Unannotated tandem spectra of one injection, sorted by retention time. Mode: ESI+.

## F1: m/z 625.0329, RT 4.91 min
477.988,4 | 540.005,12 | 558.018,4 | 622.029,100 | 623.031,17

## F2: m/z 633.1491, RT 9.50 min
223.062,10 | 224.063,4 | 225.039,7 | 227.040,3 | 285.005,4 | 299.068,4 | 300.060,6 | 301.059,3 | 355.071,9 | 356.071,12 | 357.070,19 | 358.070,5 | 361.026,4 | 373.103,4 | 633.149,100

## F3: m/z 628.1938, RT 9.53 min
73.048,9 | 149.046,6 | 167.054,9 | 207.032,5 | 223.064,68 | 224.065,9 | 225.044,24 | 227.044,5 | 267.001,6 | 281.048,16 | 285.010,38 | 286.013,14 | 287.011,6 | 297.084,10 | 299.062,51 | 300.063,12 | 301.058,6 | 341.016,8 | 355.071,100 | 356.071,37 | 357.067,19 | 359.026,22 | 360.027,11 | 361.027,9 | 371.104,17 | 429.090,8 | 430.089,6 | 625.034,6

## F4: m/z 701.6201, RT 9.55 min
105.071,4 | 131.085,4 | 184.074,49 | 355.300,9 | 384.327,100 | 385.331,29 | 386.333,6 | 401.353,54 | 402.357,16 | 665.598,31 | 666.600,19 | 667.603,4

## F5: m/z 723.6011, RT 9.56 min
666.490,1 | 723.601,100

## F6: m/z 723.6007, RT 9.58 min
723.601,100

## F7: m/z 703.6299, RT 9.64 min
184.073,100 | 185.078,5 | 384.326,18 | 385.332,7 | 401.354,12 | 665.597,7 | 666.603,4 | 703.633,75

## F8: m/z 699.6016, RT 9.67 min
105.069,5 | 131.087,5 | 184.074,100 | 185.079,4 | 355.295,4 | 384.326,46 | 385.328,4 | 400.318,13 | 401.352,19 | 402.352,4 | 417.348,14 | 418.346,4 | 665.597,11 | 681.589,13 | 682.593,5

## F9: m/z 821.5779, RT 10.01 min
190.901,6 | 215.016,39 | 216.019,9 | 267.270,12 | 341.314,5 | 537.303,7 | 607.565,62 | 608.572,38 | 609.570,8 | 629.549,27 | 630.547,15 | 631.560,7 | 821.576,100

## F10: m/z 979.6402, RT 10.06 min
215.013,6 | 257.028,24 | 306.279,5 | 341.304,18 | 342.309,9 | 383.315,19 | 384.322,5 | 597.327,65 | 598.328,18 | 599.323,5 | 639.339,20 | 640.332,5 | 843.563,7 | 844.570,5 | 979.631,100

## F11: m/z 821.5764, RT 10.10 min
95.086,6 | 109.104,7 | 137.128,5 | 184.070,5 | 215.017,66 | 216.019,5 | 267.268,11 | 305.978,5 | 537.301,7 | 607.564,84 | 608.571,54 | 609.573,7 | 629.546,47 | 630.551,19 | 657.540,8 | 821.577,100

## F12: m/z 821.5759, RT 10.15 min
215.017,59 | 267.265,7 | 365.108,4 | 607.568,78 | 608.572,31 | 609.574,7 | 629.550,39 | 630.551,10 | 657.572,6 | 821.576,100

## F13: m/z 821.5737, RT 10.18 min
190.900,4 | 215.015,47 | 267.267,6 | 537.305,4 | 607.566,57 | 608.572,29 | 609.570,5 | 629.549,22 | 630.549,16 | 657.547,6 | 658.554,4 | 821.575,100

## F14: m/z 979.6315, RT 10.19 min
215.016,7 | 257.028,22 | 258.029,4 | 306.272,5 | 341.304,10 | 342.313,4 | 383.317,15 | 384.318,7 | 597.327,66 | 598.327,21 | 599.340,5 | 639.334,27 | 655.529,6 | 843.575,4 | 979.628,100

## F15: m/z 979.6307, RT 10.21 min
215.015,5 | 257.031,15 | 341.304,12 | 365.110,4 | 383.318,18 | 405.300,10 | 597.323,57 | 598.331,14 | 639.338,24 | 640.340,9 | 655.530,4 | 843.532,4 | 979.631,100

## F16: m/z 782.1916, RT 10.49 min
184.074,21 | 223.067,6 | 299.059,5 | 300.066,6 | 302.067,4 | 355.070,13 | 356.071,8 | 357.070,12 | 358.068,6 | 361.029,5 | 373.100,5 | 374.103,5 | 607.560,4 | 782.188,100

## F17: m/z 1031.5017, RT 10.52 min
257.026,50 | 258.029,7 | 607.567,28 | 608.530,4 | 608.573,6 | 629.555,16 | 630.556,6 | 863.586,100 | 864.587,54 | 865.589,25

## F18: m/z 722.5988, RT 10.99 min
95.086,10 | 381.302,100 | 382.304,21 | 495.270,13 | 551.331,25 | 603.536,18 | 607.393,19 | 608.394,11 | 663.455,20 | 664.455,10 | 685.433,15 | 722.599,75

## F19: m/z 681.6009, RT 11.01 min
109.102,7 | 121.100,12 | 265.253,16 | 341.306,57 | 342.310,14 | 381.300,100 | 382.304,30 | 397.339,7 | 403.279,22 | 603.536,40 | 604.540,14 | 625.522,18 | 681.606,12

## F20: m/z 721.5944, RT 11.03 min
109.101,6 | 381.302,47 | 382.304,14 | 495.273,7 | 551.324,15 | 552.324,4 | 603.537,9 | 607.391,9 | 608.391,5 | 663.453,11 | 664.460,5 | 685.447,6 | 719.546,4 | 721.599,100

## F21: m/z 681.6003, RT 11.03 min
95.087,7 | 97.103,8 | 109.102,10 | 123.119,9 | 265.255,28 | 341.305,40 | 342.311,10 | 381.301,100 | 381.392,6 | 382.303,17 | 384.330,9 | 386.344,20 | 397.331,8 | 403.285,18 | 603.536,50 | 604.529,8 | 604.554,9 | 625.516,7

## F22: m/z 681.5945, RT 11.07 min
105.071,6 | 131.085,4 | 265.254,3 | 341.304,7 | 355.299,4 | 381.301,12 | 382.306,3 | 384.328,55 | 385.327,6 | 386.342,100 | 387.346,14 | 401.353,23 | 403.287,3 | 403.370,20 | 603.534,6 | 667.616,17 | 668.624,3

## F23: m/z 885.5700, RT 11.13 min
267.269,4 | 279.011,19 | 329.242,30 | 403.291,5 | 411.308,3 | 601.285,5 | 607.567,23 | 608.563,7 | 630.551,3 | 647.558,3 | 743.553,8 | 759.570,18 | 760.579,6 | 825.549,4 | 883.688,4 | 885.567,100

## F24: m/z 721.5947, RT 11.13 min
173.022,4 | 495.270,5 | 551.329,7 | 569.535,3 | 607.393,5 | 663.455,5 | 685.435,5 | 719.496,4 | 719.562,8 | 721.594,100

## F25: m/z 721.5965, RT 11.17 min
173.021,2 | 495.261,1 | 496.269,1 | 569.523,2 | 607.385,3 | 608.394,1 | 685.431,2 | 719.554,2 | 721.596,100

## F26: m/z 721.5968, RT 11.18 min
173.021,1 | 495.264,1 | 551.332,1 | 607.375,1 | 608.401,1 | 685.428,1 | 719.556,2 | 721.596,100

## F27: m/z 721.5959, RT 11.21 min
173.024,1 | 607.390,1 | 663.450,1 | 685.437,1 | 719.552,1 | 721.595,100

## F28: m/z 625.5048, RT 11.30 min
393.969,3 | 475.994,3 | 477.990,6 | 540.006,15 | 541.009,3 | 558.018,6 | 622.029,100 | 623.031,26

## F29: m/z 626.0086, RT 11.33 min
477.992,4 | 478.992,4 | 540.003,5 | 541.013,12 | 559.019,4 | 622.030,18 | 623.032,100 | 624.035,21

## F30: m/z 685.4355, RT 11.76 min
685.436,100

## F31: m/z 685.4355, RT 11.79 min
685.436,100

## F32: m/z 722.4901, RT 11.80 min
495.267,8 | 551.328,10 | 552.333,4 | 607.392,10 | 608.393,5 | 663.454,6 | 664.458,3 | 685.435,100 | 686.438,25

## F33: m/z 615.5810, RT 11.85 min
615.581,100

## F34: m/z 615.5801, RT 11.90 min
615.580,100

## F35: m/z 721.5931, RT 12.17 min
437.324,11 | 685.433,21 | 719.490,3 | 719.542,7 | 721.595,100

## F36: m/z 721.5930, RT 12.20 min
437.324,11 | 685.437,34 | 721.594,100

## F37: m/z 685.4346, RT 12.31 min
215.999,3 | 683.440,4 | 685.436,100

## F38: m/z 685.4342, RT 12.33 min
83.861,3 | 237.981,3 | 685.436,100

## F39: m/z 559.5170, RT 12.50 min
173.991,3 | 365.105,5 | 557.356,4 | 559.517,100

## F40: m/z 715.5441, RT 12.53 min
90.979,4 | 329.244,4 | 647.559,100 | 648.562,45 | 649.563,12 | 713.654,4

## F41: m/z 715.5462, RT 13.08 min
341.303,4 | 647.557,100 | 648.560,32 | 649.559,13

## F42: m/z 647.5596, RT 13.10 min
341.307,9 | 363.285,5 | 647.558,100

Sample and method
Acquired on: maXis
This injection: method: C18 UHPLC, positive mode, maXis Impact; run type: blank
Dataset: GFOP - Food - Beverage - plate28 beverage
